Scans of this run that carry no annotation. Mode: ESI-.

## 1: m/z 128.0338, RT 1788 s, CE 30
dominant: [128.034]
major: [71.468]
minor: [53.145 / 53.710 / 67.939 / 89.384 / 122.650]

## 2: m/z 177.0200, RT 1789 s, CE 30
dominant: [101.004]
major: [146.025]
minor: [78.958 / 100.007 / 131.014 / 133.030 / 175.004 / 177.020]
trace: [141.866]

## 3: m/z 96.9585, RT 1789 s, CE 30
dominant: [96.959]
major: [78.958]
trace: [79.956]

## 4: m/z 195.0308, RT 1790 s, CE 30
dominant: [160.841]
trace: [89.004 / 130.991]

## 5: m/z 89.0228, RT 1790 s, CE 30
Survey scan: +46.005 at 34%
dominant: [89.023]
minor: [59.013 / 60.992 / 72.992]

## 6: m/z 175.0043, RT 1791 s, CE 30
dominant: [146.960]
major: [101.004 / 146.025]
minor: [72.992 / 75.007 / 100.007 / 118.965 / 130.943 / 145.029]

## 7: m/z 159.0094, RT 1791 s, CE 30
dominant: [159.009]
minor: [100.007 / 101.004 / 130.983]
trace: [59.967 / 97.065 / 102.987 / 114.055 / 114.988 / 116.003]

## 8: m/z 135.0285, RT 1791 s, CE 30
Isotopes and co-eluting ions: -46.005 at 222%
dominant: [75.007 / 135.028]
major: [87.007 / 107.035]

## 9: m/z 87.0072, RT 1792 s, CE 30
dominant: [87.008]
major: [71.575]
minor: [65.080 / 70.940 / 75.515]

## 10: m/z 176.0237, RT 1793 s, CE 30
dominant: [101.004 / 146.025]
major: [100.007 / 146.960]
minor: [72.992 / 78.958 / 131.014 / 133.030 / 145.029]
trace: [75.007]

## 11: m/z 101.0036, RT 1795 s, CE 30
dominant: [101.004]
minor: [55.864 / 60.966 / 78.359 / 97.661]

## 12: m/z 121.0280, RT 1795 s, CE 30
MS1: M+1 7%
dominant: [121.028]
trace: [51.213 / 71.605 / 84.140]

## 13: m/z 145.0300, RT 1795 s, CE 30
dominant: [145.031]
minor: [87.025 / 101.004]
trace: [53.992]

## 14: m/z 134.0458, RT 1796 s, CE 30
dominant: [134.046]
minor: [75.007 / 87.008 / 92.024 / 107.035]
trace: [59.932 / 63.888 / 69.029 / 114.851]

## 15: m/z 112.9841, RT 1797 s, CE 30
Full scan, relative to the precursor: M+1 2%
dominant: [68.994]
minor: [112.984]

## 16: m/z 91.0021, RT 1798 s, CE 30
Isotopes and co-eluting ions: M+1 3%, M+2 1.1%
dominant: [58.791 / 71.242 / 72.991]

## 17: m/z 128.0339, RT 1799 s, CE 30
dominant: [128.033]
minor: [50.375 / 51.557 / 54.839 / 55.385 / 57.040 / 58.314 / 71.465 / 78.819 / 106.684]

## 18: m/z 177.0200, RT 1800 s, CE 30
dominant: [101.004]
major: [146.026]
minor: [78.958 / 100.007 / 131.014 / 133.030 / 141.867 / 175.004 / 177.020]

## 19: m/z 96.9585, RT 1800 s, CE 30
dominant: [96.959]
major: [78.958]
trace: [79.956]

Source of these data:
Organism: Homo sapiens
Mass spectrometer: Agilent 6545 QTOF
Preparation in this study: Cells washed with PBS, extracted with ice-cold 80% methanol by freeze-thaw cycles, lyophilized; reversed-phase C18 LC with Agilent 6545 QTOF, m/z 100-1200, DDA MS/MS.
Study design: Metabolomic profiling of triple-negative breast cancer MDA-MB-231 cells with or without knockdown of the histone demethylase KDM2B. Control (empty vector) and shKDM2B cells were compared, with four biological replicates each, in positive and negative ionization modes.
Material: breast cancer cells
Genotype: control (empty vector)
Strain: MDA-MB-231
Extract: 80% methanol
Dataset: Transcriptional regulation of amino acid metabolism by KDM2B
